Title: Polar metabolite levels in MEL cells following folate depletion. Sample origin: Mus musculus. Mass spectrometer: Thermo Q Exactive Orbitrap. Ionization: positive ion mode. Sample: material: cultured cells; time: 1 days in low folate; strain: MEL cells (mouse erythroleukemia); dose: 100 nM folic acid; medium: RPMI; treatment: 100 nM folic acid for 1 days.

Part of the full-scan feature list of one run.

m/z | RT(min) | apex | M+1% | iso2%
94.926 | 19.79 | 5.8e4 | - | -
444.796 | 19.80 | 3.7e5 | - | -
362.811 | 19.80 | 3.0e5 | 8 | 12
482.752 | 19.80 | 2.5e5 | 5 | 43
446.794 | 19.80 | 1.0e5 | - | -
522.706 | 19.80 | 9.2e4 | - | -
322.857 | 19.82 | 4.2e5 | - | -
356.777 | 19.82 | 4.1e5 | - | -
422.814 | 19.82 | 2.2e5 | - | -
476.718 | 19.82 | 1.7e5 | - | -
582.708 | 19.82 | 1.6e5 | - | -
782.619 | 19.82 | 1.6e5 | - | -
646.706 | 19.82 | 1.3e5 | - | -
320.836 | 19.82 | 1.1e5 | - | -
324.855 | 19.82 | 9.4e4 | - | -
560.661 | 19.82 | 9.0e4 | - | -
220.864 | 19.82 | 8.8e4 | - | -
620.663 | 19.82 | 8.6e4 | - | -
584.706 | 19.82 | 8.6e4 | - | -
784.617 | 19.82 | 5.8e4 | - | -
760.637 | 19.84 | 2.0e5 | - | -
779.613 | 19.84 | 5.8e4 | - | -
506.713 | 19.84 | 5.8e4 | - | -
251.054 | 19.84 | 5.7e4 | - | -
436.725 | 19.86 | 4.3e5 | - | -
156.042 | 19.86 | 1.1e5 | - | -
98.926 | 19.86 | 7.2e4 | - | -
151.096 | 19.86 | 6.2e4 | - | -
738.591 | 19.86 | 6.0e4 | - | -
460.770 | 19.87 | 7.0e5 | - | -
494.689 | 19.87 | 8.9e4 | - | -
250.051 | 19.89 | 6.3e5 | - | -
622.726 | 19.89 | 5.8e5 | - | -
560.726 | 19.89 | 4.2e5 | 11 | -
498.726 | 19.89 | 3.4e5 | 10 | -
624.724 | 19.89 | 2.8e5 | - | -
462.768 | 19.89 | 2.7e5 | - | -
522.770 | 19.89 | 2.6e5 | - | -
536.682 | 19.89 | 2.2e5 | - | -
798.593 | 19.89 | 1.9e5 | - | -
662.680 | 19.89 | 1.9e5 | - | -
454.697 | 19.89 | 1.8e5 | - | -
778.610 | 19.89 | 1.3e5 | - | -
302.809 | 19.89 | 1.3e5 | - | -
800.592 | 19.89 | 1.2e5 | - | -
600.680 | 19.89 | 1.2e5 | - | -
736.593 | 19.89 | 9.6e4 | - | -
700.636 | 19.89 | 9.4e4 | - | -
524.768 | 19.89 | 8.9e4 | - | -
654.608 | 19.89 | 8.4e4 | - | -
679.657 | 19.89 | 8.1e4 | - | -
898.549 | 19.89 | 7.7e4 | - | -
836.548 | 19.89 | 6.8e4 | - | -
185.165 | 19.89 | 6.4e4 | - | -
526.689 | 19.89 | 5.9e4 | - | -
507.711 | 19.89 | 5.7e4 | - | -
438.723 | 19.89 | 2.0e5 | - | -
438.788 | 19.91 | 6.9e5 | 4 | -
177.878 | 19.91 | 5.9e5 | - | -
576.700 | 19.91 | 5.1e5 | - | -
176.883 | 19.91 | 3.3e5 | - | -
578.698 | 19.91 | 2.5e5 | - | -
552.656 | 19.91 | 1.7e5 | - | -
236.838 | 19.91 | 1.6e5 | - | -
492.691 | 19.91 | 1.4e5 | - | -
762.636 | 19.91 | 1.4e5 | - | -
574.637 | 19.91 | 1.3e5 | - | -
680.654 | 19.91 | 1.2e5 | - | -
642.697 | 19.91 | 1.1e5 | - | -
652.610 | 19.91 | 1.1e5 | - | -
636.637 | 19.91 | 9.9e4 | - | -
480.739 | 19.91 | 9.7e4 | - | -
332.162 | 19.91 | 7.9e4 | - | -
587.690 | 19.91 | 7.3e4 | - | -
576.635 | 19.91 | 7.1e4 | - | -
176.797 | 19.91 | 6.3e4 | - | -
637.668 | 19.91 | 6.2e4 | - | -
862.591 | 19.91 | 6.1e4 | - | -
464.766 | 19.91 | 5.7e4 | - | -
687.644 | 19.91 | 5.6e4 | - | -
372.751 | 19.92 | 3.9e5 | - | -
358.775 | 19.92 | 6.8e4 | - | -
638.700 | 19.94 | 6.8e5 | 12 | 52
478.742 | 19.94 | 4.8e5 | - | -
340.829 | 19.94 | 4.2e5 | - | -
676.655 | 19.94 | 4.0e5 | - | -
660.682 | 19.94 | 3.8e5 | - | -
198.899 | 19.94 | 2.9e5 | - | -
452.699 | 19.94 | 2.8e5 | - | -
318.783 | 19.94 | 2.6e5 | - | -
614.655 | 19.94 | 2.1e5 | - | -
598.682 | 19.94 | 2.0e5 | - | -
238.875 | 19.94 | 1.9e5 | - | -
562.724 | 19.94 | 1.9e5 | - | -
500.723 | 19.94 | 1.6e5 | - | -
698.637 | 19.94 | 1.5e5 | 34 | -
380.783 | 19.94 | 1.5e5 | - | -
616.653 | 19.94 | 1.4e5 | - | -
140.917 | 19.94 | 1.4e5 | - | -
418.740 | 19.94 | 1.2e5 | - | -
